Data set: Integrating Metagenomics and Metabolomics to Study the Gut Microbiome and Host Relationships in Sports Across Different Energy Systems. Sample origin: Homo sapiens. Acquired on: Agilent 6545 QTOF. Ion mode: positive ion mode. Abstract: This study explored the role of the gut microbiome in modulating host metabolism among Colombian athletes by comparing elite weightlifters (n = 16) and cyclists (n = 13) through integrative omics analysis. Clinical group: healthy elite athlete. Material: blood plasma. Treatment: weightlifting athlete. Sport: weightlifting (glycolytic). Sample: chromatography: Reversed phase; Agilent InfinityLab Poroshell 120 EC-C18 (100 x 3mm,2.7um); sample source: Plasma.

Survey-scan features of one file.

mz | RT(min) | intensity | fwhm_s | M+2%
643.170 | 10.63 | 1.4e3 | 6 | -
124.999 | 10.63 | 1.3e3 | 4 | -
299.139 | 10.64 | 8.8e3 | 5 | -
585.270 | 10.64 | 7.9e3 | 5 | -
584.263 | 10.64 | 5.9e3 | 4 | -
632.275 | 10.64 | 5.6e3 | 4 | -
583.213 | 10.64 | 4.6e3 | 4 | -
532.281 | 10.64 | 4.3e3 | 4 | -
651.201 | 10.64 | 3.4e3 | 4 | -
661.229 | 10.64 | 3.1e3 | 4 | -
476.313 | 10.64 | 2.0e3 | 6 | -
361.274 | 10.64 | 1.9e3 | 5 | -
548.244 | 10.64 | 1.7e3 | 4 | -
641.172 | 10.64 | 1.7e3 | 5 | -
614.270 | 10.64 | 1.7e3 | 4 | -
222.113 | 10.64 | 1.5e3 | 37 | -
194.118 | 10.66 | 4.5e3 | 98 | -
67.935 | 10.66 | 1.3e3 | 12 | -
225.043 | 10.68 | 6.6e3 | 4 | -
297.083 | 10.68 | 3.2e3 | 4 | -
209.012 | 10.68 | 2.0e3 | 4 | -
495.370 | 10.71 | 2.7e3 | 4 | -
544.340 | 10.73 | 2.2e3 | 5 | -
107.049 | 10.74 | 2.9e3 | 19 | -
76.943 | 10.74 | 1.4e3 | 9 | -
314.306 | 10.76 | 6.3e3 | 4 | -
296.296 | 10.76 | 3.5e3 | 5 | -
412.322 | 10.76 | 2.9e3 | 5 | -
67.998 | 10.76 | 2.0e3 | 7 | -
549.140 | 10.78 | 4.1e3 | 5 | -
257.227 | 10.78 | 3.2e3 | 6 | -
116.972 | 10.78 | 1.8e3 | 17 | -
571.121 | 10.78 | 1.5e3 | 4 | -
346.009 | 10.78 | 1.3e3 | 11 | -
418.307 | 10.81 | 3.4e3 | 4 | -
442.353 | 10.84 | 1.8e3 | 6 | -
500.275 | 10.84 | 1.3e3 | 4 | -
579.293 | 10.86 | 7.9e3 | 5 | -
269.117 | 10.86 | 5.0e3 | 4 | -
295.227 | 10.86 | 4.7e3 | 5 | -
409.221 | 10.86 | 2.3e3 | 3 | -
277.216 | 10.86 | 2.2e3 | 6 | -
478.330 | 10.86 | 1.4e3 | 7 | -
55.935 | 10.88 | 2.3e3 | 16 | -
526.293 | 10.89 | 8.8e3 | 5 | -
98.984 | 10.89 | 8.7e3 | 7 | -
791.987 | 10.89 | 8.4e3 | 3 | -
1051.658 | 10.89 | 7.9e3 | 3 | -
609.230 | 10.89 | 5.0e3 | 5 | 41
385.274 | 10.89 | 4.5e3 | 4 | -
574.260 | 10.89 | 4.1e3 | 5 | -
865.343 | 10.89 | 2.9e3 | 5 | -
539.314 | 10.89 | 2.8e3 | 4 | -
630.297 | 10.89 | 2.7e3 | 6 | -
622.265 | 10.89 | 2.5e3 | 6 | -
840.480 | 10.89 | 2.5e3 | 5 | -
200.202 | 10.89 | 2.1e3 | 7 | -
640.287 | 10.89 | 2.0e3 | 5 | -
625.246 | 10.89 | 1.8e3 | 4 | -
386.327 | 10.89 | 1.6e3 | 9 | -
361.274 | 10.91 | 8.6e3 | 6 | -
1050.658 | 10.91 | 5.6e3 | 3 | -
483.248 | 10.91 | 4.9e3 | 5 | -
547.299 | 10.91 | 4.7e3 | 4 | -
1083.638 | 10.91 | 3.3e3 | 4 | -
240.100 | 10.91 | 2.8e3 | 6 | -
258.111 | 10.91 | 2.7e3 | 5 | -
166.063 | 10.91 | 2.5e3 | 4 | -
1094.593 | 10.91 | 2.4e3 | 4 | -
588.313 | 10.91 | 2.2e3 | 6 | -
829.319 | 10.91 | 2.1e3 | 4 | -
642.248 | 10.91 | 1.9e3 | 5 | -
677.216 | 10.91 | 1.8e3 | 5 | -
585.254 | 10.91 | 1.6e3 | 4 | -
548.802 | 10.91 | 1.5e3 | 4 | -
612.234 | 10.91 | 1.5e3 | 4 | -
591.262 | 10.91 | 1.3e3 | 4 | -
1064.672 | 10.92 | 4.4e3 | 6 | -
536.284 | 10.92 | 2.6e3 | 4 | -
621.303 | 10.92 | 1.7e3 | 5 | -
805.555 | 10.92 | 1.6e3 | 11 | -
590.321 | 10.94 | 7.8e3 | 3 | -
1087.668 | 10.94 | 3.0e3 | 4 | -
606.297 | 10.94 | 2.6e3 | 4 | -
524.294 | 10.94 | 1.9e3 | 4 | -
711.245 | 10.94 | 1.7e3 | 4 | -
571.213 | 10.94 | 1.4e3 | 4 | -
781.557 | 10.94 | 1.4e3 | 14 | -
658.224 | 10.94 | 1.3e3 | 6 | -
582.296 | 10.96 | 6.1e3 | 4 | -
643.258 | 10.96 | 4.2e3 | 5 | -
633.229 | 10.96 | 3.5e3 | 5 | -
586.309 | 10.96 | 3.0e3 | 4 | -
682.290 | 10.96 | 2.3e3 | 3 | -
598.258 | 10.96 | 2.1e3 | 5 | -
526.329 | 10.96 | 1.8e3 | 5 | -
600.259 | 10.96 | 1.6e3 | 4 | -
635.227 | 10.96 | 1.4e3 | 4 | -
300.291 | 10.97 | 1.4e3 | 7 | -
293.176 | 11.02 | 3.6e3 | 4 | -
338.343 | 11.02 | 3.1e3 | 11 | -
415.321 | 11.02 | 1.8e3 | 4 | -
397.310 | 11.02 | 1.8e3 | 4 | -
219.174 | 11.04 | 2.0e3 | 4 | -
121.072 | 11.04 | 1.4e3 | 53 | -
577.210 | 11.06 | 3.2e3 | 4 | -
95.086 | 11.06 | 1.7e3 | 14 | -
823.294 | 11.06 | 1.6e3 | 4 | -
508.340 | 11.07 | 7.5e3 | 5 | -
385.274 | 11.07 | 5.7e3 | 4 | -
460.283 | 11.07 | 4.4e3 | 4 | -
1003.578 | 11.07 | 3.8e3 | 4 | -
306.280 | 11.07 | 3.5e3 | 4 | -
804.553 | 11.07 | 3.4e3 | 5 | -
534.213 | 11.07 | 1.5e3 | 4 | -
585.376 | 11.07 | 1.4e3 | 4 | -
263.238 | 11.07 | 1.4e3 | 10 | -
997.626 | 11.11 | 4.9e3 | 3 | -
606.296 | 11.11 | 3.1e3 | 4 | -
1045.625 | 11.11 | 2.5e3 | 4 | -
484.283 | 11.11 | 2.4e3 | 4 | -
281.052 | 11.11 | 2.2e3 | 4 | -
369.352 | 11.11 | 1.2e3 | 21 | -
562.309 | 11.12 | 8.5e3 | 8 | 22
548.299 | 11.12 | 8.1e3 | 5 | -
281.296 | 11.12 | 4.4e3 | 4 | -
790.990 | 11.12 | 4.2e3 | 5 | -
483.249 | 11.12 | 3.8e3 | 8 | -
604.293 | 11.12 | 2.7e3 | 8 | -
1062.155 | 11.12 | 2.7e3 | 4 | -
578.258 | 11.12 | 2.0e3 | 7 | -
1097.591 | 11.12 | 1.8e3 | 5 | -
617.263 | 11.12 | 1.7e3 | 7 | -
258.110 | 11.14 | 8.8e3 | 5 | -
806.463 | 11.14 | 8.1e3 | 4 | -
623.440 | 11.14 | 7.7e3 | 5 | -
574.260 | 11.14 | 5.9e3 | 7 | 79
531.325 | 11.14 | 5.8e3 | 4 | -
532.322 | 11.14 | 4.7e3 | 5 | -
798.980 | 11.14 | 3.7e3 | 4 | -
865.342 | 11.14 | 3.6e3 | 7 | -
1058.646 | 11.14 | 3.3e3 | 5 | -
637.419 | 11.14 | 3.2e3 | 6 | -
591.263 | 11.14 | 2.6e3 | 5 | -
166.063 | 11.14 | 2.6e3 | 5 | -
1070.637 | 11.14 | 2.4e3 | 5 | -
312.029 | 11.14 | 2.2e3 | 5 | -
237.993 | 11.14 | 1.8e3 | 4 | -
364.186 | 11.14 | 1.6e3 | 5 | -
256.004 | 11.14 | 1.4e3 | 4 | -
518.233 | 11.14 | 1.2e3 | 4 | -
1090.128 | 11.16 | 8.5e3 | 5 | -
559.800 | 11.16 | 4.0e3 | 4 | -
820.464 | 11.16 | 3.8e3 | 4 | -
615.263 | 11.16 | 3.0e3 | 6 | -
1093.134 | 11.16 | 2.2e3 | 5 | -
810.977 | 11.16 | 2.1e3 | 5 | -
1082.647 | 11.16 | 1.6e3 | 4 | -
822.976 | 11.16 | 1.6e3 | 5 | -
807.334 | 11.16 | 1.4e3 | 4 | -
148.532 | 11.16 | 1.2e3 | 4 | -
1074.655 | 11.17 | 8.6e3 | 5 | -
803.988 | 11.17 | 6.1e3 | 5 | -
558.797 | 11.17 | 6.0e3 | 5 | -
526.329 | 11.17 | 5.8e3 | 4 | -
1087.158 | 11.17 | 4.9e3 | 3 | -
830.964 | 11.17 | 4.7e3 | 6 | -
818.461 | 11.17 | 4.4e3 | 6 | -
815.986 | 11.17 | 4.3e3 | 6 | -
598.259 | 11.17 | 3.7e3 | 7 | -
802.989 | 11.17 | 3.4e3 | 4 | -
570.796 | 11.17 | 3.4e3 | 4 | -
830.462 | 11.17 | 2.8e3 | 6 | -
814.990 | 11.17 | 2.5e3 | 3 | -
600.260 | 11.17 | 2.4e3 | 5 | 53
889.340 | 11.17 | 2.2e3 | 5 | -
643.257 | 11.19 | 6.2e3 | 5 | -
586.310 | 11.19 | 4.6e3 | 5 | 56
507.247 | 11.19 | 1.8e3 | 5 | -
628.292 | 11.19 | 1.6e3 | 5 | -
609.230 | 11.21 | 4.8e3 | 4 | -
658.291 | 11.21 | 4.1e3 | 5 | -
630.297 | 11.21 | 3.3e3 | 3 | -
805.554 | 11.21 | 2.8e3 | 6 | -
633.228 | 11.21 | 2.8e3 | 3 | -
682.291 | 11.21 | 2.7e3 | 4 | -
687.245 | 11.21 | 2.7e3 | 7 | -
677.215 | 11.21 | 2.4e3 | 4 | -
666.247 | 11.21 | 1.7e3 | 4 | -
667.188 | 11.21 | 1.7e3 | 4 | -
640.286 | 11.21 | 1.6e3 | 5 | -
691.189 | 11.21 | 1.3e3 | 4 | -
611.228 | 11.21 | 1.3e3 | 3 | -
437.195 | 11.22 | 1.4e3 | 6 | -
528.308 | 11.22 | 1.3e3 | 3 | -
496.341 | 11.24 | 6.6e3 | 5 | -
512.353 | 11.24 | 1.7e3 | 5 | -
448.343 | 11.25 | 3.9e3 | 4 | -
315.196 | 11.27 | 6.8e3 | 5 | -
78.997 | 11.27 | 5.1e3 | 13 | -
468.346 | 11.27 | 4.4e3 | 4 | -
242.285 | 11.27 | 4.1e3 | 5 | -
133.101 | 11.27 | 3.7e3 | 5 | -
281.052 | 11.27 | 2.3e3 | 4 | -
105.070 | 11.27 | 2.3e3 | 7 | -
337.177 | 11.27 | 2.0e3 | 4 | -
189.091 | 11.27 | 1.9e3 | 6 | -
89.940 | 11.27 | 1.6e3 | 9 | -
133.065 | 11.27 | 1.5e3 | 5 | -
121.101 | 11.27 | 1.3e3 | 24 | -
478.293 | 11.30 | 4.7e3 | 5 | -
332.332 | 11.30 | 4.3e3 | 7 | -
99.948 | 11.30 | 3.7e3 | 16 | -
158.191 | 11.32 | 1.4e3 | 4 | -
530.321 | 11.35 | 2.2e3 | 7 | -
619.254 | 11.35 | 2.2e3 | 8 | -
466.330 | 11.35 | 1.7e3 | 4 | -
542.322 | 11.37 | 8.5e3 | 5 | -
1039.632 | 11.37 | 3.4e3 | 4 | -
558.294 | 11.37 | 2.7e3 | 6 | -
1068.587 | 11.37 | 2.2e3 | 4 | -
523.300 | 11.39 | 7.7e3 | 4 | -
770.464 | 11.39 | 7.3e3 | 3 | -
1074.598 | 11.39 | 6.5e3 | 3 | -
258.110 | 11.39 | 6.4e3 | 4 | -
459.249 | 11.39 | 6.0e3 | 5 | -
522.797 | 11.39 | 5.8e3 | 5 | -
1035.638 | 11.39 | 5.1e3 | 5 | -
1017.637 | 11.39 | 4.9e3 | 4 | -
166.063 | 11.39 | 4.8e3 | 4 | -
598.266 | 11.39 | 4.7e3 | 6 | 46
754.992 | 11.39 | 4.5e3 | 5 | -
613.421 | 11.39 | 3.8e3 | 3 | -
580.293 | 11.39 | 3.8e3 | 5 | -
240.100 | 11.39 | 3.7e3 | 5 | -
515.313 | 11.39 | 3.6e3 | 5 | -
1039.670 | 11.39 | 3.5e3 | 4 | -
1037.652 | 11.39 | 3.4e3 | 4 | -
507.324 | 11.39 | 3.3e3 | 4 | -
765.988 | 11.39 | 3.1e3 | 3 | -
525.300 | 11.39 | 2.9e3 | 4 | -
1091.597 | 11.39 | 2.7e3 | 3 | -
781.453 | 11.39 | 2.5e3 | 4 | -
591.264 | 11.39 | 2.2e3 | 5 | -
295.195 | 11.39 | 2.1e3 | 5 | -
185.103 | 11.39 | 2.0e3 | 5 | -
578.254 | 11.39 | 1.9e3 | 6 | -
782.963 | 11.39 | 1.8e3 | 4 | -
823.329 | 11.39 | 1.8e3 | 6 | -
567.262 | 11.39 | 1.7e3 | 4 | -
786.651 | 11.39 | 1.7e3 | 17 | -
593.263 | 11.39 | 1.5e3 | 6 | -
783.337 | 11.39 | 1.4e3 | 5 | -
550.261 | 11.39 | 1.4e3 | 6 | -
862.434 | 11.39 | 1.3e3 | 4 | -
743.578 | 11.39 | 1.2e3 | 18 | -
830.565 | 11.39 | 1.2e3 | 8 | -
564.315 | 11.40 | 3.8e3 | 5 | 74
841.343 | 11.40 | 3.6e3 | 6 | -
579.262 | 11.40 | 3.4e3 | 6 | -
830.499 | 11.40 | 2.1e3 | 5 | -
482.282 | 11.40 | 2.0e3 | 6 | -
533.788 | 11.40 | 1.7e3 | 4 | -
1090.593 | 11.40 | 1.6e3 | 4 | -
588.234 | 11.40 | 1.6e3 | 7 | -
770.603 | 11.40 | 1.2e3 | 30 | -
528.309 | 11.42 | 6.2e3 | 5 | -
585.229 | 11.42 | 5.7e3 | 7 | 35
634.292 | 11.42 | 3.5e3 | 5 | -
618.248 | 11.42 | 3.2e3 | 7 | -
663.245 | 11.42 | 2.6e3 | 7 | -
616.287 | 11.42 | 2.2e3 | 6 | -
117.935 | 11.42 | 1.4e3 | 24 | -
807.572 | 11.42 | 1.2e3 | 18 | -
804.553 | 11.44 | 4.2e3 | 19 | -
506.361 | 11.44 | 3.8e3 | 5 | -
780.553 | 11.44 | 3.4e3 | 25 | -
105.935 | 11.44 | 2.5e3 | 26 | -
437.374 | 11.44 | 1.8e3 | 6 | -
327.078 | 11.44 | 1.8e3 | 4 | -
372.311 | 11.44 | 1.7e3 | 4 | -
410.130 | 11.44 | 1.6e3 | 6 | -
653.216 | 11.44 | 1.5e3 | 6 | -
568.337 | 11.45 | 5.2e3 | 5 | -
121.064 | 11.45 | 2.6e3 | 29 | -
547.405 | 11.45 | 2.5e3 | 5 | -
346.009 | 11.45 | 1.3e3 | 26 | -
107.086 | 11.47 | 1.6e3 | 10 | -
592.338 | 11.49 | 5.2e3 | 4 | -
605.310 | 11.50 | 2.4e3 | 4 | -
98.961 | 11.52 | 6.4e3 | 29 | -
135.044 | 11.52 | 5.0e3 | 13 | -
179.144 | 11.52 | 3.4e3 | 3 | -
119.087 | 11.52 | 2.8e3 | 9 | -
239.165 | 11.52 | 2.4e3 | 4 | -
209.154 | 11.52 | 1.7e3 | 6 | -
344.353 | 11.52 | 1.6e3 | 3 | -
135.081 | 11.52 | 1.5e3 | 7 | -
338.342 | 11.54 | 4.4e3 | 16 | -
100.957 | 11.54 | 3.6e3 | 13 | -
302.020 | 11.54 | 3.0e3 | 28 | -
212.238 | 11.54 | 1.2e3 | 21 | -
75.945 | 11.57 | 6.7e3 | 15 | -
211.133 | 11.57 | 4.5e3 | 5 | -
224.128 | 11.57 | 3.9e3 | 13 | -
77.941 | 11.57 | 3.2e3 | 15 | -
90.948 | 11.57 | 2.8e3 | 13 | -
158.154 | 11.57 | 1.6e3 | 11 | -
93.956 | 11.57 | 1.3e3 | 16 | -
436.283 | 11.58 | 4.3e3 | 4 | -
194.118 | 11.58 | 4.1e3 | 9 | -
510.214 | 11.58 | 1.7e3 | 4 | -
559.125 | 11.58 | 1.5e3 | 4 | -
528.309 | 11.60 | 1.5e3 | 4 | -
149.060 | 11.60 | 1.5e3 | 18 | -
140.068 | 11.60 | 1.3e3 | 5 | -
122.054 | 11.60 | 1.3e3 | 29 | -
249.185 | 11.62 | 6.0e3 | 4 | -
809.590 | 11.62 | 3.8e3 | 24 | -
504.342 | 11.62 | 1.3e3 | 4 | -
1080.562 | 11.63 | 8.4e3 | 3 | -
564.316 | 11.63 | 3.5e3 | 9 | -
539.312 | 11.63 | 3.1e3 | 9 | -
533.787 | 11.63 | 2.2e3 | 9 | -
578.256 | 11.63 | 1.7e3 | 9 | -
402.358 | 11.65 | 6.8e3 | 11 | -
1046.592 | 11.65 | 4.5e3 | 8 | -
841.342 | 11.65 | 4.5e3 | 9 | -
756.988 | 11.65 | 4.1e3 | 7 | -
314.030 | 11.65 | 2.8e3 | 8 | -
508.822 | 11.65 | 2.8e3 | 6 | -
352.186 | 11.65 | 1.9e3 | 4 | -
798.421 | 11.65 | 1.5e3 | 4 | -
239.237 | 11.65 | 1.3e3 | 8 | -
762.978 | 11.67 | 7.8e3 | 5 | -
547.403 | 11.67 | 7.2e3 | 9 | -
1010.645 | 11.67 | 7.0e3 | 5 | -
507.325 | 11.67 | 6.1e3 | 7 | -
166.063 | 11.67 | 5.6e3 | 5 | -
567.263 | 11.67 | 3.2e3 | 6 | -
240.099 | 11.67 | 2.5e3 | 5 | -
312.030 | 11.67 | 2.5e3 | 6 | -
1017.130 | 11.67 | 2.4e3 | 5 | -
897.690 | 11.67 | 2.2e3 | 4 | -
522.838 | 11.67 | 1.8e3 | 5 | -
1066.687 | 11.67 | 1.7e3 | 4 | -
316.026 | 11.67 | 1.6e3 | 6 | -
754.991 | 11.68 | 5.8e3 | 6 | -
1043.137 | 11.68 | 4.9e3 | 5 | -
314.277 | 11.68 | 4.3e3 | 5 | -
1045.141 | 11.68 | 4.0e3 | 5 | -
1092.602 | 11.68 | 3.0e3 | 6 | 67
267.647 | 11.68 | 2.3e3 | 6 | -
148.532 | 11.68 | 1.9e3 | 6 | -
237.992 | 11.68 | 1.9e3 | 5 | -
450.359 | 11.68 | 1.8e3 | 6 | -
1091.703 | 11.68 | 1.7e3 | 4 | -
311.032 | 11.68 | 1.4e3 | 4 | -
1063.670 | 11.70 | 4.1e3 | 5 | -
552.260 | 11.70 | 4.0e3 | 8 | -
1047.594 | 11.70 | 3.8e3 | 6 | -
1027.661 | 11.70 | 3.0e3 | 4 | -
613.419 | 11.70 | 3.0e3 | 8 | -
540.307 | 11.70 | 2.3e3 | 10 | -
614.423 | 11.70 | 2.2e3 | 6 | -
366.663 | 11.70 | 2.1e3 | 6 | -
1042.590 | 11.70 | 2.0e3 | 6 | -
554.257 | 11.70 | 2.0e3 | 7 | -
1031.125 | 11.70 | 1.8e3 | 7 | -
797.474 | 11.70 | 1.6e3 | 6 | -
799.938 | 11.70 | 1.2e3 | 6 | -
459.249 | 11.72 | 6.6e3 | 9 | -
508.338 | 11.72 | 6.6e3 | 5 | -
1035.640 | 11.72 | 6.1e3 | 5 | 27
598.266 | 11.72 | 4.4e3 | 9 | 46
580.293 | 11.72 | 3.2e3 | 9 | -
765.986 | 11.72 | 2.3e3 | 6 | -
975.642 | 11.72 | 2.2e3 | 4 | -
782.956 | 11.72 | 2.1e3 | 7 | -
781.957 | 11.72 | 1.9e3 | 6 | -
1066.651 | 11.72 | 1.9e3 | 5 | -
1039.670 | 11.72 | 1.6e3 | 10 | -
757.489 | 11.72 | 1.6e3 | 6 | -
1017.685 | 11.73 | 8.7e3 | 6 | -
339.290 | 11.73 | 5.7e3 | 4 | -
568.337 | 11.73 | 4.3e3 | 10 | -
104.127 | 11.73 | 4.3e3 | 4 | -
341.269 | 11.73 | 3.4e3 | 4 | -
613.302 | 11.73 | 3.2e3 | 5 | -
579.263 | 11.73 | 2.7e3 | 5 | -
566.307 | 11.73 | 2.0e3 | 10 | -
805.317 | 11.73 | 2.0e3 | 4 | -
1065.645 | 11.73 | 1.8e3 | 7 | -
584.312 | 11.73 | 1.6e3 | 7 | -
863.323 | 11.73 | 1.2e3 | 4 | -
585.228 | 11.75 | 5.2e3 | 5 | 31
634.292 | 11.75 | 4.7e3 | 5 | -
663.244 | 11.75 | 3.5e3 | 5 | -
618.247 | 11.75 | 2.9e3 | 6 | -
653.215 | 11.75 | 2.8e3 | 5 | -
